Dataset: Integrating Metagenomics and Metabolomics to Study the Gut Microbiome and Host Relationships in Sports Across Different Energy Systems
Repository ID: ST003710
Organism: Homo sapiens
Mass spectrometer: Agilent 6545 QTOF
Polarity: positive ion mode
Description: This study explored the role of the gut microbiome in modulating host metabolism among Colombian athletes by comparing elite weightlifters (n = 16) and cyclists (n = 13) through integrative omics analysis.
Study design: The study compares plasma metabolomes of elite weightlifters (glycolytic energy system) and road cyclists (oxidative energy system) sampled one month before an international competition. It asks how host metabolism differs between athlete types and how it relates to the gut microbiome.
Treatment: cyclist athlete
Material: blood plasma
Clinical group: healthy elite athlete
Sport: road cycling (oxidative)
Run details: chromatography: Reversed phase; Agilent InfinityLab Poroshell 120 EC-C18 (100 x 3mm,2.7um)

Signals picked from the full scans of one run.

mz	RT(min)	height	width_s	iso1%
67.999	0.53	3.1e4	4	-
86.993	0.53	2.0e4	3	-
58.998	0.53	1.8e4	5	-
68.983	0.55	3.4e4	3	-
588.813	0.55	3.1e4	3	-
604.790	0.55	3.0e4	3	-
718.771	0.55	1.7e4	3	-
71.952	0.55	9.9e3	3	-
242.925	0.56	2.3e4	5	-
90.977	0.56	1.7e4	5	-
191.077	0.56	1.6e4	3	-
158.964	0.56	1.2e4	5	-
96.922	0.58	2.4e4	3	-
112.895	0.60	9.4e4	4	-
114.893	0.60	4.7e4	4	-
403.007	0.60	3.5e4	4	-
140.068	0.60	1.4e4	6	-
191.040	0.60	1.3e4	4	-
381.026	0.61	4.1e4	4	-
104.107	0.61	3.8e4	4	-
418.981	0.61	3.0e4	4	-
203.053	0.61	1.8e4	4	-
412.973	0.61	1.4e4	4	-
390.991	0.61	1.1e4	4	-
162.113	0.63	2.1e5	4	8
337.062	0.63	2.0e5	4	13
118.086	0.63	1.1e5	4	6
353.036	0.63	8.9e4	4	12
359.044	0.63	7.8e4	3	-
144.102	0.63	5.6e4	4	9
651.135	0.63	4.3e4	3	-
375.018	0.63	4.0e4	3	-
103.039	0.63	2.4e4	4	-
102.091	0.63	2.3e4	4	-
182.042	0.63	2.2e4	5	-
667.107	0.63	2.0e4	3	23
257.075	0.63	1.8e4	5	-
965.207	0.63	1.1e4	3	-
369.010	0.63	8.9e3	4	-
315.081	0.64	9.7e5	6	13
331.054	0.64	6.7e4	5	12
629.153	0.64	6.1e4	4	28
204.123	0.64	6.0e4	4	11
645.126	0.64	1.9e4	4	-
229.155	0.64	1.5e4	5	-
169.036	0.64	1.1e4	3	-
86.060	0.66	5.9e4	9	5
952.172	0.66	2.1e4	6	36
74.060	0.66	2.0e4	9	-
623.136	0.66	1.2e4	7	26
974.154	0.66	8.6e3	5	45
160.061	0.68	1.2e6	11	9
132.066	0.68	7.4e5	10	7
293.099	0.68	6.5e5	10	12
114.055	0.68	3.1e5	10	6
247.093	0.68	1.1e5	10	10
102.055	0.68	3.7e4	11	9
638.101	0.68	3.0e4	10	-
101.047	0.68	1.7e4	10	-
56.050	0.68	1.4e4	12	-
660.081	0.68	9.8e3	6	41
968.144	0.68	9.2e3	7	31
930.191	0.69	5.8e4	8	41
317.056	0.73	1.2e4	29	13
639.104	0.74	1.1e4	10	22
169.036	0.79	1.1e5	4	-
204.123	0.79	5.8e4	4	-
346.009	0.79	2.6e4	6	-
126.030	0.79	2.1e4	5	-
302.020	0.79	1.9e4	24	18
152.009	0.79	1.7e4	5	-
141.041	0.79	1.7e4	4	-
144.102	0.79	1.1e4	4	-
137.046	0.79	1.0e4	5	-
347.017	0.81	1.0e4	21	-
136.076	0.83	1.4e5	4	9
123.044	0.83	1.0e5	4	9
119.049	0.83	6.6e4	4	11
147.044	0.83	2.0e4	4	-
165.055	0.83	1.9e4	4	-
77.039	0.83	1.7e4	4	-
95.049	0.83	1.5e4	4	12
121.065	0.83	1.1e4	5	-
107.049	0.83	9.4e3	4	7
153.066	0.93	1.7e4	5	12
229.155	0.96	2.2e4	7	16
218.139	0.99	1.8e4	6	16
262.165	1.02	9.0e3	6	15
100.076	1.35	9.7e3	6	9
118.065	1.37	1.1e4	7	-
120.081	1.39	6.2e5	6	11
103.054	1.39	2.5e5	6	9
77.039	1.39	5.9e4	6	8
107.049	1.39	2.4e4	6	9
166.086	1.39	1.4e4	7	12
119.073	1.39	8.9e3	6	-
95.049	1.40	1.0e4	6	9
922.010	1.98	1.0e5	556	-
126.092	2.00	1.5e4	7	7
90.948	2.23	8.8e3	292	-
117.057	2.46	5.3e4	5	-
188.071	2.48	5.4e5	5	15
146.060	2.48	2.9e5	5	10
118.065	2.48	2.2e5	5	10
144.081	2.48	2.1e5	5	11
132.081	2.48	8.7e4	5	10
143.073	2.48	7.9e4	5	-
159.092	2.48	7.1e4	5	12
205.097	2.48	6.8e4	5	18
170.060	2.48	6.3e4	5	12
142.065	2.48	5.1e4	5	-
115.054	2.48	4.9e4	5	14
130.065	2.48	4.4e4	6	15
117.070	2.48	2.4e4	5	-
160.076	2.48	1.6e4	5	14
923.013	2.61	2.1e4	572	-
78.997	2.66	1.1e4	248	-
72.937	2.84	2.6e4	472	-
188.071	2.96	4.3e4	5	12
118.065	2.96	9.8e3	5	13
146.060	2.97	1.6e4	5	11
99.948	2.99	1.3e4	374	-
77.039	3.24	1.1e4	4	8
105.033	3.24	1.1e4	4	-
246.170	3.24	9.8e3	4	-
585.375	3.25	1.1e4	9	39
130.050	3.33	1.6e4	4	-
453.344	4.51	9.6e3	5	34
130.065	4.62	8.9e3	4	-
130.065	5.28	1.1e4	4	-
98.984	5.33	2.9e4	13	-
286.201	5.46	1.3e4	4	16
585.272	5.53	2.3e5	4	38
130.065	6.21	8.8e3	4	-
363.217	6.31	6.1e4	4	20
310.202	6.31	1.2e4	4	12
288.217	6.34	1.8e4	4	22
271.206	7.00	2.0e4	4	21
314.233	7.25	1.5e4	4	22
314.233	7.49	1.3e4	4	-
181.086	7.53	6.1e4	4	11
737.512	7.53	1.3e4	9	106
829.449	7.53	1.0e4	8	25
948.082	7.54	1.9e4	10	5
829.574	7.54	1.9e4	8	63
829.824	7.54	1.9e4	12	-
737.734	7.54	1.6e4	11	-
737.623	7.54	1.6e4	11	-
948.368	7.54	1.5e4	10	-
947.939	7.54	1.3e4	11	15
948.512	7.54	1.0e4	10	-
829.699	7.56	2.2e4	10	3
829.949	7.56	1.7e4	11	-
948.225	7.58	1.6e4	11	4
585.272	7.59	5.4e5	4	37
209.117	7.66	8.7e3	4	-
328.249	7.79	1.1e4	6	21
585.272	7.81	1.0e4	4	45
316.248	7.87	3.9e4	4	16
158.154	8.02	3.9e4	4	9
102.092	8.02	9.1e3	6	-
512.336	8.24	2.1e4	7	26
240.233	8.53	5.1e4	5	17
343.297	8.53	3.8e4	4	24
1093.181	8.58	1.8e4	8	-
1093.307	8.58	1.6e4	8	-
986.058	8.58	1.5e4	8	9
1093.055	8.58	1.5e4	8	96
986.393	8.58	1.3e4	7	-
985.946	8.58	1.2e4	9	164
1093.684	8.58	1.1e4	6	-
1092.928	8.58	8.8e3	10	191
583.255	8.60	1.3e4	4	45
882.152	8.62	1.2e4	7	-
979.724	8.63	7.1e4	7	5
979.613	8.63	4.8e4	7	130
881.954	8.63	1.6e4	7	-
882.054	8.63	1.4e4	7	-
979.391	8.63	1.3e4	8	80
881.854	8.63	1.3e4	7	-
881.754	8.63	1.1e4	7	70
1086.180	8.65	6.9e4	10	-
980.058	8.65	5.1e4	8	3
979.501	8.65	3.4e4	7	233
965.494	8.65	3.2e4	9	-
965.829	8.65	2.6e4	8	-
980.000	8.65	1.2e4	10	66
980.111	8.65	9.3e3	10	-
1086.055	8.67	7.5e4	9	-
1085.930	8.67	5.6e4	9	105
1086.556	8.67	3.7e4	10	-
1085.804	8.67	3.6e4	8	194
1086.681	8.67	2.6e4	8	-
965.384	8.67	2.4e4	9	136
1085.679	8.67	1.5e4	8	-
633.256	8.67	1.0e4	4	38
965.271	8.68	1.2e4	9	259
1073.550	8.70	1.1e4	8	-
1073.425	8.70	9.0e3	8	69
288.291	8.71	1.6e5	5	19
